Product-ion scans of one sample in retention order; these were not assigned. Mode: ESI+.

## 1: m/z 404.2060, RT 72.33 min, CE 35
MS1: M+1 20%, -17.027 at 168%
strong (>30%): 387.1546 388.1891
medium (5-30%): 373.1649
weak (<5%): 154.9518 201.0803 281.1301 282.0679 345.1472 351.2317 358.4289 359.2053 368.2656 369.2567 370.1641 376.3502 377.3449 386.0501 396.2227

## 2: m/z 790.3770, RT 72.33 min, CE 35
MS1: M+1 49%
strong (>30%): 306.2683 497.1652 560.3331 583.5015 603.0449 630.3989 634.5409 640.9186 647.4861 672.8984 704.4570 748.4639 760.5179 774.1575
medium (5-30%): 452.3011 640.1988 738.7098 774.7616

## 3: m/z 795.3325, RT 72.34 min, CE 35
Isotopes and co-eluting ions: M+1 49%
strong (>30%): 409.3465 776.7921 777.5928
medium (5-30%): 271.2169 410.3505 457.3391 482.9197 582.5836 601.4912 621.5838 632.4800 633.4764 661.5029 671.5688 732.1871 740.2581 747.1146 785.6638

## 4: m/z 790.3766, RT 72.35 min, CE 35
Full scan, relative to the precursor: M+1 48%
strong (>30%): 434.3123 501.3311 621.3244 628.5602 641.6063 658.2372 773.8593
medium (5-30%): 285.2540 303.3289 332.1365 511.9929 584.0165 630.0444 694.8792 718.7089 730.7405 741.5952 747.3187

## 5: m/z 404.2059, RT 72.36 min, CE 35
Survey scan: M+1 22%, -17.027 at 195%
strong (>30%): 387.1608 388.1331
medium (5-30%): 377.2917
weak (<5%): 154.9989 186.9740 267.0896 349.6894 359.1407 363.9626 364.9023 370.2868 373.0940 386.4300

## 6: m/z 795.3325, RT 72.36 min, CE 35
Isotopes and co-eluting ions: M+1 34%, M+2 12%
strong (>30%): 341.1724 409.4408 695.1055 776.7188
medium (5-30%): 317.2576 418.2464 427.3588 465.1567 565.5529 597.2048 639.3801 665.3093 693.1246 716.5761 763.5052 777.8217 780.6204 786.1089

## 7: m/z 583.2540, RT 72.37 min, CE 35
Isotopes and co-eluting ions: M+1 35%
strong (>30%): 343.2074
medium (5-30%): 251.1120 283.1189 555.3820 565.2299 566.3757 568.4125
weak (<5%): 284.2019 344.1461 402.2209 415.2849 416.2953 417.2363 510.3141 523.3701 538.6422 539.4446 567.7552

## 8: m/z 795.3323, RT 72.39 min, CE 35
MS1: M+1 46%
strong (>30%): 325.2521 409.1859 688.7773 712.7379 713.7195 716.0621 776.5690 777.4541
medium (5-30%): 436.3347 467.0144 488.9131 501.3769 559.3609 603.6606 659.5309 670.6347 747.8664 750.7565

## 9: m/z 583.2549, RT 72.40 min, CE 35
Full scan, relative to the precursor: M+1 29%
strong (>30%): 343.1926
medium (5-30%): 251.2212 283.1950 555.4142 565.4222 566.3710 568.3517
weak (<5%): 223.2615 284.2759 344.3319 402.3150 415.3876 416.3703 417.2955 418.2816 523.4135 539.2935 567.3351

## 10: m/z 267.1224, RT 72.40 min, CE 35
strong (>30%): 121.0346
medium (5-30%): 93.0592 104.9565 111.0086 129.0343 146.9970 221.0039 249.1217
weak (<5%): 79.0310 81.0413 83.0267 90.9340 103.0558 175.0734 211.1807 225.9393 231.0978 238.9547

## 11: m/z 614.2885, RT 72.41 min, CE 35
strong (>30%): 413.3588 581.4291 595.4359 596.3777 599.4235
medium (5-30%): 374.2542 458.4564 460.3420 478.4109 494.2962 546.9937 557.0177 567.9704 569.1452 570.1721 580.5869 582.4319 591.3690

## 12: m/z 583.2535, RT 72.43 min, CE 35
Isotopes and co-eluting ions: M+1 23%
strong (>30%): 343.1987
medium (5-30%): 251.2160 283.0971 565.3410 566.4300 568.2324
weak (<5%): 344.2206 388.1993 402.3433 415.3131 416.4242 417.3033 430.1304 509.3580 523.4509 539.3763 554.8542 555.5147

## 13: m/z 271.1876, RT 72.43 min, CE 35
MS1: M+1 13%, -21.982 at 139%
strong (>30%): 152.9908 253.1614
medium (5-30%): 121.0939 143.0396 144.9487 177.1112 182.9057 186.8769 195.1220 203.0910 207.1629 211.2068 214.9311 225.0791 229.2028 235.1703 243.2245 256.0516

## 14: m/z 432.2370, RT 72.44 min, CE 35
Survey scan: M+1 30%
strong (>30%): 387.1960
medium (5-30%): 266.9824 281.0758 369.2293
weak (<5%): 126.9918 263.1193 265.2082 405.3455 413.2795 414.2343

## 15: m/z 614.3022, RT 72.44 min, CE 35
strong (>30%): 582.4661 595.5627 596.3077
medium (5-30%): 271.1666 308.2390 411.6919 413.3090 453.1575 505.9089 529.3729 563.5495 567.4927 569.3438 576.8040 581.4194 585.8344 591.8732 597.2825

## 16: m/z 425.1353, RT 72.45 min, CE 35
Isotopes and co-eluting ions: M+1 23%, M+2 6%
strong (>30%): 155.1090 188.9532 231.2866 247.7272 251.2512 317.3937 336.9678 361.1005 365.0984 379.1522 388.3051 405.9873 406.9604
medium (5-30%): 263.0259 272.9215 290.3174 314.1617 355.2997

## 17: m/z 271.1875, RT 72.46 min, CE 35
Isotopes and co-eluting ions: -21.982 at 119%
strong (>30%): 153.0386 253.1862
medium (5-30%): 94.9147 146.9801 193.0730 201.1867 203.0279 211.1179 214.9929 225.0355 227.2041 229.1265 230.0771 243.0594
weak (<5%): 118.9664 144.9186 199.1865 228.1391

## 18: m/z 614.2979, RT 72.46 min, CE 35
strong (>30%): 358.3079 365.2764 406.1293 439.5109 471.3309 493.1436 568.1939 569.2471 581.2905 595.1848 596.0914
medium (5-30%): 360.1738 367.3043 412.8550 436.2610 504.2394 510.1635 567.3694

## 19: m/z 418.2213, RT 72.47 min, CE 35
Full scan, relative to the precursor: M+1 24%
strong (>30%): 387.1278
medium (5-30%): 267.0711 281.0867 369.1644
weak (<5%): 263.0202 265.2299 322.1713 399.2100 400.3020

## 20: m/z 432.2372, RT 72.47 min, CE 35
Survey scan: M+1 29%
strong (>30%): 387.2036
medium (5-30%): 267.1058 281.1483 369.2067
weak (<5%): 126.9107 263.2260 265.1088 405.3216 413.3959 414.3152

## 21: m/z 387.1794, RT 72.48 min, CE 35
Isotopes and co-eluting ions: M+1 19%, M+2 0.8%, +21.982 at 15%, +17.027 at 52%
strong (>30%): 126.9221 263.0963 265.1621 281.0712
medium (5-30%): 119.0328 137.1127 144.9037 201.0172 232.9490 244.9708 369.1737
weak (<5%): 114.9179 185.0741 203.1297 214.9454 223.2395 266.8865 283.1372

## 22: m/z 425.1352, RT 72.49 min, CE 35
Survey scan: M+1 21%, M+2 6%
strong (>30%): 213.1318 222.0487 263.1439 282.8889 287.2422 305.1055 347.4012 365.2391 367.4262 381.3377 403.0284 406.2130 407.3402
medium (5-30%): 161.0370 188.0308 202.1576 227.0912 317.3315

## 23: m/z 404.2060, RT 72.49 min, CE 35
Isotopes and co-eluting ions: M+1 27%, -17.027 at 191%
strong (>30%): 387.0789
weak (<5%): 281.2228 369.1926

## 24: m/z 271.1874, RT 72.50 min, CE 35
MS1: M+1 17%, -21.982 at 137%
strong (>30%): 153.0555 253.1352
medium (5-30%): 121.0533 142.8425 171.0475 203.0237 211.0187 225.0979 229.1417 230.0060 234.9956 243.1587 247.7493
weak (<5%): 109.0592 155.1410 189.9362 213.1718 256.1893

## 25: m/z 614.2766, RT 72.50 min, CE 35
strong (>30%): 540.2307 554.0988 581.5618 595.4813 596.5130
medium (5-30%): 244.8976 425.9940 427.4357 441.4745 464.2552 485.4746 493.9817 511.3754 521.5629 567.6655 578.0204 586.3300 599.8570

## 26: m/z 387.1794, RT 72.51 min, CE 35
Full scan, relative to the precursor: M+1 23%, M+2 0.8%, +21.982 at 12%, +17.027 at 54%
strong (>30%): 118.9279 127.0280 263.1039 265.0499 281.1698
medium (5-30%): 137.0352 145.0579 203.0177 233.0252 245.0808 369.1930
weak (<5%): 157.1171 185.1551 201.0713 214.8379 223.1001 266.2926 378.1927

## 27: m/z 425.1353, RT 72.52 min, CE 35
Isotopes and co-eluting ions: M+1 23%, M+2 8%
strong (>30%): 307.1903 321.2781 365.3167 406.4815 407.4479
medium (5-30%): 171.1797 193.0802 229.0508 250.0071 299.2685 327.2958 339.2471 340.3701 348.7851 388.1576 393.1922 404.1200 410.4875

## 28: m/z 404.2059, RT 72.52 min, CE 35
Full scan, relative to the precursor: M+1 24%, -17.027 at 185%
strong (>30%): 387.1151
weak (<5%): 266.8688 369.1864 385.1623

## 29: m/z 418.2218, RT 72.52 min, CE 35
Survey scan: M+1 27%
strong (>30%): 387.1518
medium (5-30%): 281.1707 369.3126
weak (<5%): 145.0136 254.1031 263.0526 266.9425 399.4040 400.3900

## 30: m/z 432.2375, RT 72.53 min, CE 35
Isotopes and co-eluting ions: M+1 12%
strong (>30%): 387.2060
medium (5-30%): 267.0981 281.0553 369.2537 414.2839
weak (<5%): 126.9950 258.9945 260.1412 263.0747 265.1380 333.3279 385.3958 413.3954 415.2559

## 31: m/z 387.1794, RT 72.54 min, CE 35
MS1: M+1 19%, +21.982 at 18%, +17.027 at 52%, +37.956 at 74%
strong (>30%): 119.0208 126.9085 263.0223 265.1494 281.1010
medium (5-30%): 137.0221 144.9936 232.9136 245.0255 369.2899
weak (<5%): 185.1472 196.8480 200.9935 202.8469 214.2562 223.2566 224.8217 359.4083

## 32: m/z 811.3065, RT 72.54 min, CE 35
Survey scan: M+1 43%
strong (>30%): 646.6464 677.2589 792.8616
medium (5-30%): 509.0152 616.4374 617.5777 641.3602 665.3926 681.4101 689.1246 721.8126 731.1889 740.9902 744.3073 756.6039 757.5125 767.7095 782.7580

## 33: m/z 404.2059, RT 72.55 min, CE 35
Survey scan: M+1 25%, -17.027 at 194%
strong (>30%): 387.0804
weak (<5%): 369.2861

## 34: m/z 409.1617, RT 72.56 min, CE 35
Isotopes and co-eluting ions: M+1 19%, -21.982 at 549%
strong (>30%): 289.0851 390.4635 391.3158
medium (5-30%): 245.0832 349.3120 351.2084 364.3084 379.2911 394.1467
weak (<5%): 265.3244 293.2222 321.1436 333.2802 348.4157 365.3128 367.8519 372.3984 373.3109

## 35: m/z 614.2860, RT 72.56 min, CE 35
strong (>30%): 419.7838 551.5782 554.5191 581.4601 595.4507 596.3306
medium (5-30%): 381.4387 422.4988 444.4781 480.4775 509.3277 525.7746 546.8379 548.2196 555.5711 569.3139 577.4298 597.5407

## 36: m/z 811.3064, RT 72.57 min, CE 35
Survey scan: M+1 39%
strong (>30%): 778.6881 792.6834
medium (5-30%): 227.2549 271.1582 283.2072 363.3477 425.3265 448.4487 541.0799 568.5202 676.6047 677.5264 681.4815 710.2474 725.8871 775.0009 783.1057 793.8187

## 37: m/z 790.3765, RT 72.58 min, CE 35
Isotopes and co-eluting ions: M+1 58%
strong (>30%): 385.3434 464.4253 626.1860 627.4142 628.8264 676.2353 728.9048 753.6375 757.5639 768.0015 771.5498 772.4854
medium (5-30%): 347.2891 483.7975 535.4891 626.8114 715.7059 784.1231

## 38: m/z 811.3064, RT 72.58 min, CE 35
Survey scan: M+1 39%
strong (>30%): 650.5022 774.2423 775.9518 779.9930 781.4114 793.7890
medium (5-30%): 334.1446 353.3134 487.7751 572.4619 586.0099 603.2431 610.7470 704.0601 713.7595 752.2737 784.1439 794.5792

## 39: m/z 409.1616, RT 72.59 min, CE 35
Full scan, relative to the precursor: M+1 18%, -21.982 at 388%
strong (>30%): 289.2020 390.4505 391.3063
medium (5-30%): 245.2278 321.1881 349.3477 352.2727 372.8549 380.9007 392.3857
weak (<5%): 169.2047 229.1256 237.2670 263.1884 277.3190 293.1776 318.2745 379.3633

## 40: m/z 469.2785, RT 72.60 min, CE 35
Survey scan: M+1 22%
strong (>30%): 215.1491 307.2593 451.4760
medium (5-30%): 159.1263 173.0776 213.1824 233.2643 249.0793 275.1184 287.2210 299.3126 305.1777 323.2420 341.4230 349.2991 415.3242 433.4321 450.8488

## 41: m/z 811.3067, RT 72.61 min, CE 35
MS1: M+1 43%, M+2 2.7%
strong (>30%): 305.0984 310.8836 567.4990 608.0483 610.3089 676.5511 679.7287 681.5486 719.9677 735.5164 741.6999 766.0936 766.8243 775.4135 792.5357 793.7138
medium (5-30%): 339.2812 534.4994

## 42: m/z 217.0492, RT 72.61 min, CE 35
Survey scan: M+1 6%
strong (>30%): 202.0049
medium (5-30%): 173.0098 189.0657
weak (<5%): 117.0799 145.0788 161.1109 203.0796

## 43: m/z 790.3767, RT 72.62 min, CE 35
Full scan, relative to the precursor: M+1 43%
strong (>30%): 426.0227 463.8743 479.5229 537.9824 596.0550 614.3605 622.6373 626.5960 627.3309 628.4163 648.5484 684.6647 692.7771 744.4518 754.1637 757.1836 771.5349 772.8583

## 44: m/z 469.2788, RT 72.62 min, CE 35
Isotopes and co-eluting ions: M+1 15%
strong (>30%): 215.1878 307.3521 415.3173 451.4569
medium (5-30%): 145.0227 159.0886 173.1607 231.1817 233.1623 263.2046 275.2679 299.2509 305.3696 323.3125 341.2315 359.3352 377.3959 433.3398

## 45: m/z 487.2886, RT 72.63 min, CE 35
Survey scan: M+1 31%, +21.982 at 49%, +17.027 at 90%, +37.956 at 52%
strong (>30%): 441.1450 469.2665
medium (5-30%): 295.2455 307.2988 325.1348 357.2700 431.1188 443.1028 451.4709 458.4398 468.3097
weak (<5%): 217.1376 233.1210 378.7324 389.4673 391.4373 397.7667 476.9806

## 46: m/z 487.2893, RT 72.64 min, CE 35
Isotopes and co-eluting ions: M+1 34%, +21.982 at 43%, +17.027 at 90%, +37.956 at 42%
strong (>30%): 441.1906 469.1502
medium (5-30%): 281.1805 325.2607 349.3874 359.2087 367.1880 391.3127 395.3153 425.1310 445.5371 451.1381 453.2822 458.5207 459.4456 465.9885 472.1264 477.7729

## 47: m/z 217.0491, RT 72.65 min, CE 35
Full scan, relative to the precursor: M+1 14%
strong (>30%): 202.0110
medium (5-30%): 173.1024 188.9764
weak (<5%): 114.9838 117.0405 143.0316 145.0959 161.0596 203.0179

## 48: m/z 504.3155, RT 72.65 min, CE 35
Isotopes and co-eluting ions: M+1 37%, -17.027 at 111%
strong (>30%): 325.2357 469.3206 486.3427
medium (5-30%): 233.1794 307.2900 430.8741 485.1469 487.2279
weak (<5%): 275.0977 317.3405 348.1282 384.1315 387.2315 428.4711 459.3948 463.3409 471.7851 495.8097

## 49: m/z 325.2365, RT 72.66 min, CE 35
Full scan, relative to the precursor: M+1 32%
strong (>30%): 215.1347 233.1708 307.2773
medium (5-30%): 135.0926 251.2517 268.1390 269.1830
weak (<5%): 109.0323 121.0300 133.1112 145.0726 147.0861 149.1634 159.1962 173.0361 217.2579 235.1920 289.2151

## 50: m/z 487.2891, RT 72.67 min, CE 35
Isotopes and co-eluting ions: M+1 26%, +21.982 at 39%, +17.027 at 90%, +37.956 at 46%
strong (>30%): 441.1405 469.4124
medium (5-30%): 213.2005 215.1047 233.2747 281.1535 307.2458 325.3433 371.0035 391.3736 395.2154 425.0835 433.0920 442.1939 445.8815 451.3323 466.1066 468.7812

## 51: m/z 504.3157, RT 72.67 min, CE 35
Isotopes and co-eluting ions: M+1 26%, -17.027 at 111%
strong (>30%): 325.2184 469.2840
medium (5-30%): 233.1062 307.1541 430.8966 487.3332
weak (<5%): 159.0631 215.1705 219.1279 335.2538 387.1913 404.0093 441.0913 450.4217 460.2525 469.9389 472.1213 477.4686

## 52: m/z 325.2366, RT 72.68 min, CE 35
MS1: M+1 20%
strong (>30%): 215.1536 233.1584 307.3163
medium (5-30%): 135.0261 251.1448 268.1745 269.1480
weak (<5%): 121.0871 123.0830 137.1140 147.1164 149.1524 159.1133 173.1961 205.2144 217.1653 235.2481 289.2756

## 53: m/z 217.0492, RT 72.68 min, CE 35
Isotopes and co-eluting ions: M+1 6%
strong (>30%): 202.0197
medium (5-30%): 173.0753 189.0367
weak (<5%): 115.1156 117.0202 143.0023 145.0340 161.1243 203.0834

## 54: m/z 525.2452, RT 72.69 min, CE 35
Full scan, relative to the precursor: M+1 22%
strong (>30%): 275.1222 289.3219 293.1245 348.8922 425.3575 507.2508 516.3386
medium (5-30%): 301.3333 363.2985 385.0627 400.2921 409.2234 444.0949 451.4041 467.3837 469.2855 497.8491 506.2073

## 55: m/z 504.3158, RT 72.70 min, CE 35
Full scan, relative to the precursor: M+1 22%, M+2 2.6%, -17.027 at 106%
strong (>30%): 325.2313 469.2553
medium (5-30%): 215.2237 307.3159 486.2045 486.8851
weak (<5%): 402.0000 415.4203 427.7352 433.8242 441.3091 450.4449 451.4609 458.8053 472.8185 484.9612 487.5369 494.8742

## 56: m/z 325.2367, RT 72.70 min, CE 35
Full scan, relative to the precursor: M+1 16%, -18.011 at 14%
strong (>30%): 215.1302 233.1340 307.2208
medium (5-30%): 135.0446 251.2372 268.1632 269.2754
weak (<5%): 109.0677 121.0636 123.1269 136.9875 149.0546 159.0870 173.1313 205.2032 217.1826 235.1364 289.1688

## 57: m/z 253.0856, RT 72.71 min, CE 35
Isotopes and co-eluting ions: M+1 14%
strong (>30%): 151.0373
medium (5-30%): 128.9116 178.9605 197.1243 225.0746 238.1759
weak (<5%): 105.0268 151.9664 155.1121 166.9767 169.1381 180.1258 182.0699 185.1562 216.2509 224.2065 235.2102 239.2614

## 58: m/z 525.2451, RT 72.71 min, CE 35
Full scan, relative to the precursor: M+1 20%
strong (>30%): 275.1135 289.2801 293.2560 349.0029 507.3768
medium (5-30%): 199.1271 233.1862 312.2264 363.0497 380.3402 385.1586 393.1222 408.3018 411.3214 439.2200 469.2777 489.3627 506.4728

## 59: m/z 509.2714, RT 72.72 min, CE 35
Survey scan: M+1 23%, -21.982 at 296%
strong (>30%): 203.0657 259.1084 347.3600
medium (5-30%): 185.0797 265.1227 265.9745 333.2578 352.8262 365.2191 389.4045 453.4210 462.9298 491.3610
weak (<5%): 307.3721 399.3705 451.3744 481.1250 500.5281

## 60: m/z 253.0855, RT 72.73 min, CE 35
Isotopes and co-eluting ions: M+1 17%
strong (>30%): 151.0518
medium (5-30%): 129.0602 151.9908 179.1233 197.1966 225.1071 238.1703
weak (<5%): 103.0026 118.0982 122.8526 157.0271 165.1930 183.1600 185.0195 200.9523 217.2265 226.1648 239.0500

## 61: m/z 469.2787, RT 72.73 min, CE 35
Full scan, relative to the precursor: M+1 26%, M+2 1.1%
strong (>30%): 307.2404 415.2829 451.2782
medium (5-30%): 159.1086 173.1000 213.1346 215.1522 231.1967 233.1744 239.1790 275.2160 305.1810 308.3455 323.2669 341.2824 416.3660 433.3258 452.3605

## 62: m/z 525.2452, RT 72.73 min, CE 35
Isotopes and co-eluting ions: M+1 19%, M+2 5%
strong (>30%): 275.0343 289.1735 293.2558 349.0036 506.6099 507.2922
medium (5-30%): 200.9460 331.2092 345.3636 363.2280 379.2377 382.9131 384.1280 400.1716 405.6563 428.9700 465.7885 489.2995

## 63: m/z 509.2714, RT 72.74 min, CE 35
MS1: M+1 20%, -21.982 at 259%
strong (>30%): 185.1050 203.0847 259.1720 347.3134 491.3734
medium (5-30%): 265.1554 273.2593 329.2403 333.2296 348.3146 361.7454 401.3758 407.4163 451.3262 453.3140 465.4825 473.4085
weak (<5%): 447.9656

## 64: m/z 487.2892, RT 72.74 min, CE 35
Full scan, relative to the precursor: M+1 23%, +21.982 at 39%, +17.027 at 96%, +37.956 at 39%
strong (>30%): 469.3910 470.3865
medium (5-30%): 243.0869 247.0895 325.3758 326.2729 341.3550 392.2901 405.3463 406.9731 425.4196 442.3198 452.2248 471.2562 479.0560
weak (<5%): 216.1739 255.3216 374.1195

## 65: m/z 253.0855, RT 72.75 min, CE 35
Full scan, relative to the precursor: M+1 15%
strong (>30%): 151.0686
medium (5-30%): 128.9664 152.0892 197.1235 225.1481 238.1510
weak (<5%): 109.0473 166.9296 168.1877 169.2162 179.1038 183.0712 185.1130 210.2036 211.1723 226.1495 235.2388 239.1069

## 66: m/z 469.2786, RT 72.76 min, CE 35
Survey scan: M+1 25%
strong (>30%): 215.1469 307.2376 308.3298 451.2827
medium (5-30%): 159.1344 173.1783 201.0739 213.1300 216.2121 233.2160 323.3135 341.3149 377.3074 415.3140 416.4127 433.3087 434.4215 452.3097

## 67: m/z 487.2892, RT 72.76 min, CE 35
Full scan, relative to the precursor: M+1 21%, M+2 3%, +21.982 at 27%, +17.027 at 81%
strong (>30%): 452.2606 469.3891 470.4456
medium (5-30%): 173.0678 285.2977 325.2194 349.2479 374.2364 392.2699 395.2210 396.2198 409.6750 410.4366 413.0678 416.4962 434.1670 439.1918 441.9605

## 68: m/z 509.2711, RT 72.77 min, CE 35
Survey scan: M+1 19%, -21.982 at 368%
strong (>30%): 203.0893 259.1562 265.2297 347.3181
medium (5-30%): 185.1106 329.3620 333.2595 401.2823 453.2034 491.2957
weak (<5%): 256.7110 260.2045 267.1702 275.1986 337.1840 419.3869 428.0557 493.2203

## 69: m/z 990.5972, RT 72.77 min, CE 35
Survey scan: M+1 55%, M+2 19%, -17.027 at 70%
strong (>30%): 304.0734 308.1756 327.2906 541.3674 810.6530 827.4492 828.4172 841.8599 874.5171 896.8680 899.0168 922.0345 943.5248 945.4841 972.4551
medium (5-30%): 537.6126 784.8215 946.1029

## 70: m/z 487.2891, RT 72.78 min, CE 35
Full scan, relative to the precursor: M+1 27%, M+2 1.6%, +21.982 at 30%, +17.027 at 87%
strong (>30%): 452.2346 469.3188 470.4014
medium (5-30%): 215.0130 270.9660 325.2852 326.1603 347.9873 374.1129 378.3635 391.2313 392.2538 395.2777 396.3472 425.1576 434.4471 442.1206 471.3588

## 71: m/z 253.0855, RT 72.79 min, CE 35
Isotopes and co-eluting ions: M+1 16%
strong (>30%): 150.9684
medium (5-30%): 129.0879 152.0545 225.1135 238.0407
weak (<5%): 182.1527 197.1939 239.0194

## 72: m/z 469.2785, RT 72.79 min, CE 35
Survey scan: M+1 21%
strong (>30%): 215.1563 307.3066 308.3573 451.3297 452.3020
medium (5-30%): 159.1007 183.1217 213.1815 216.1637 233.1900 323.1750 341.2667 342.2857 377.2291 415.3014 416.4010 433.3049 434.3282

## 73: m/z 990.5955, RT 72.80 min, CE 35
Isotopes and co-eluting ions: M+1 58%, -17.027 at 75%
strong (>30%): 401.4301 469.4148 648.7431 668.7478 714.8423 764.2327 819.4440 828.6545 879.4170 972.7502
medium (5-30%): 486.4282 689.6487 717.9702 721.9063 826.5266 850.5331 949.6101 956.5979

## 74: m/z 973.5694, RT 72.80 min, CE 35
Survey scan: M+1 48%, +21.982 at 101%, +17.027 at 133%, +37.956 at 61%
strong (>30%): 357.0596 559.5212 625.8027 630.8190 676.5821 723.5850 726.8223 731.0857 833.5832 903.3101 913.8337 919.8343 929.2640 941.2977 955.5314
medium (5-30%): 292.9551 387.2878 682.2161

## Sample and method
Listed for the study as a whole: Petroselinum crispum, blank sample
Acquired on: LTQ-FT (Thermo Fisher Scientific)
Sample: treatment: cultivation shelf grown; tissue: shoot; organism: Petroselinum crispum; cultivar: Paramount
Dataset: LC-MS analysis of parsley
